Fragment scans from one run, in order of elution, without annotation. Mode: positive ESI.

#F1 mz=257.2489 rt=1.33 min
dominant (>60%): [257.2458]
major (25-60%): [249.0592, 239.1315, 225.9224, 217.0022, 215.9217, 215.1971, 214.9169, 212.9201, 212.0237, 207.1087, 200.8611, 184.0780, 137.0238, 123.0871, 107.0524, 103.0787]
minor (5-25%): [234.9826, 111.0782]

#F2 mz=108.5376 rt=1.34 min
dominant (>60%): [98.5127]
major (25-60%): [97.5144]

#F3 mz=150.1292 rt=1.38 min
dominant (>60%): [150.1277]
minor (5-25%): [142.0569, 131.9994]
trace (<5%): [148.0319, 146.9708, 146.0458, 146.0266, 141.0671, 140.0666, 135.1030, 132.0470, 131.9692, 118.9290, 118.0451, 117.0698, 116.9793, 114.9989, 108.9801, 107.0709, 106.0560]

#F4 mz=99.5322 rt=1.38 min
dominant (>60%): [88.0011, 86.9991]
major (25-60%): [97.0452]
minor (5-25%): [97.0275, 88.0810]

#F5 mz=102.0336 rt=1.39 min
dominant (>60%): [88.0241, 79.0188]
major (25-60%): [97.0263]
minor (5-25%): [100.0342, 97.8940, 91.0569, 84.9563, 83.0846, 82.8979]

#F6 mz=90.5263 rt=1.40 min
dominant (>60%): [88.0234]
major (25-60%): [79.0194]
minor (5-25%): [79.1044]

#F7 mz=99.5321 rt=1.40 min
dominant (>60%): [97.0296, 88.0235, 88.0007]

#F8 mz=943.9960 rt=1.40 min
dominant (>60%): [943.9885]
minor (5-25%): [924.0058, 827.4379, 790.9473, 772.9000, 767.9725, 766.7266, 750.7468, 739.0037, 735.5938, 725.0416, 723.6703, 700.9058, 683.0800, 667.9658, 620.5998, 574.3505, 565.9868, 560.9791, 446.9063, 362.9168, 243.0870]

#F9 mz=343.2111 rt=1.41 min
dominant (>60%): [183.1007]
major (25-60%): [322.3385, 276.0977, 264.0009, 233.1040, 186.9703, 184.0995, 183.0641, 183.0291, 164.0826, 139.1073, 111.0488]
minor (5-25%): [327.2271, 326.0185, 293.0877, 266.9453, 255.0593, 227.1655, 215.0978, 155.0680, 113.0586, 105.0297]

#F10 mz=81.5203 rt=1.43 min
dominant (>60%): [79.0191]

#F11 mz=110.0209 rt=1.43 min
dominant (>60%): [99.0167, 88.0194, 87.9989, 87.0010]
major (25-60%): [91.1101]

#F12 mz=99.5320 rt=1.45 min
dominant (>60%): [88.0223]
major (25-60%): [97.0237, 90.0060]

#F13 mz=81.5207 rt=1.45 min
dominant (>60%): [79.0372]

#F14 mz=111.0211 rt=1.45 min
dominant (>60%): [99.0127, 87.0066, 79.0160]
major (25-60%): [111.0216, 102.0407, 100.0125, 97.9531, 97.0256, 96.0070, 90.9468, 88.0216]
minor (5-25%): [98.9365, 95.8881]

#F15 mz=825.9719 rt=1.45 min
dominant (>60%): [825.9664]
major (25-60%): [822.0196, 592.2933, 588.3138, 583.9388, 577.0676, 561.9174, 558.8693, 454.9358, 325.2428, 321.9170, 258.9613, 250.8904, 249.8670, 247.8827]
minor (5-25%): [810.6415, 771.4399, 707.9045, 693.9471, 545.9732, 353.9569, 229.9182]

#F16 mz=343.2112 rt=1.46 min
dominant (>60%): [183.0979]
major (25-60%): [219.0592, 199.0656, 181.0808, 163.0747, 105.0320]
minor (5-25%): [325.9933, 323.1608, 317.2031, 315.0481, 285.0818, 212.0816, 199.0010, 184.1056, 182.0557, 175.1461, 173.9760, 171.9971, 163.1102, 140.9797, 139.1167, 110.1050]

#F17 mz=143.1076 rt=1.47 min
dominant (>60%): [143.1087, 125.0961]
major (25-60%): [107.0854]
minor (5-25%): [132.0378, 130.0490, 127.9603, 126.1053, 125.9923, 118.9659, 113.9682, 109.0425, 108.0909, 97.9699, 97.1080, 85.0664, 84.9585, 84.9123]
trace (<5%): [89.0850]

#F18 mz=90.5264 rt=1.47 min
dominant (>60%): [79.0166]
major (25-60%): [90.5255, 88.5242, 88.0231]

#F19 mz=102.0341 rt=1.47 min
dominant (>60%): [79.0181]
major (25-60%): [97.0306, 88.0240]
minor (5-25%): [98.8573, 88.9667, 88.0097]

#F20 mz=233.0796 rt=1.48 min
dominant (>60%): [233.0776]
major (25-60%): [223.0597, 196.1086, 179.1004, 177.1137, 177.0766, 161.0477, 157.0794, 118.0516, 95.0460]
minor (5-25%): [216.1644, 211.0625, 169.1664]

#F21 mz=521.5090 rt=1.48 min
dominant (>60%): [507.4973]
major (25-60%): [515.0395, 498.4809, 479.1875, 431.0326, 407.2844, 399.8998, 398.8101, 395.9774, 369.9645, 362.8181, 350.0399, 337.1034, 329.9760, 316.6644, 297.0703, 247.0561, 235.0557, 229.9183, 223.0567, 145.0542, 99.0810]

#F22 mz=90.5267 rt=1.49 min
dominant (>60%): [88.0219, 79.0133]
major (25-60%): [90.5250]
minor (5-25%): [80.6394]

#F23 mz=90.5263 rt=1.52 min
dominant (>60%): [88.0227]
major (25-60%): [79.0168]
minor (5-25%): [80.0258]
trace (<5%): [89.0174]

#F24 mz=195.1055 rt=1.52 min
dominant (>60%): [150.0535, 136.0724, 134.1064]
major (25-60%): [169.0086, 167.0737, 159.1038, 156.0261, 153.9449, 135.1085, 124.0044, 121.9584, 110.0089]
minor (5-25%): [154.9565]

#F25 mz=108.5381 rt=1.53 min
dominant (>60%): [100.0442, 87.0029]

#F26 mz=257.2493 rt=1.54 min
dominant (>60%): [257.2478]
major (25-60%): [249.0435, 241.1393, 241.0373, 239.9632, 239.1439, 235.0925, 215.9861, 211.0511, 202.9170, 198.0449, 164.0444, 163.0772, 145.1238, 114.9734, 114.0895, 89.0588, 85.1032]
minor (5-25%): [255.0022, 234.0683, 95.0869]
trace (<5%): [111.8936]

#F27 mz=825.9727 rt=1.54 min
dominant (>60%): [822.0143, 690.9675, 673.9357, 643.0757, 586.4233, 582.9344, 581.9162, 448.3845, 339.8975, 317.9409, 247.8912]
major (25-60%): [804.6749, 693.9527, 677.9871, 597.9838, 583.9247, 548.8045, 390.0163, 339.9342, 265.8994, 261.9162, 171.9580]

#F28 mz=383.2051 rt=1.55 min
dominant (>60%): [223.0961, 183.1024]
major (25-60%): [381.2620, 363.2696, 359.1807, 344.9909, 314.2081, 300.1554, 287.0578, 269.1219, 255.0499, 225.0856, 224.0954, 217.0169, 207.0972, 203.2233, 201.8553, 199.0208, 194.0490, 168.0011, 136.0401, 109.1091]

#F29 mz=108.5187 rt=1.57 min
dominant (>60%): [98.5137]
major (25-60%): [108.5215, 99.5333, 99.5135, 99.0118, 97.5141, 95.0325]
minor (5-25%): [98.0123]

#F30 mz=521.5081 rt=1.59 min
dominant (>60%): [498.4917]
major (25-60%): [511.1492, 510.0115, 507.4887, 489.4891, 483.0553, 474.0347, 453.9473, 443.0565, 417.0257, 395.4787, 362.7879, 355.1936, 343.1449, 337.0999, 296.9709, 269.1903, 253.0260, 241.1052, 238.9622, 233.0250, 227.0215]

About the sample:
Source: Homo sapiens
Instrument: maXis
This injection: time: 4 months after first collection (Time2); method: maXis Impact, ESI positive; extract: ethanol-water (1:1); material: phone surface swab
Study: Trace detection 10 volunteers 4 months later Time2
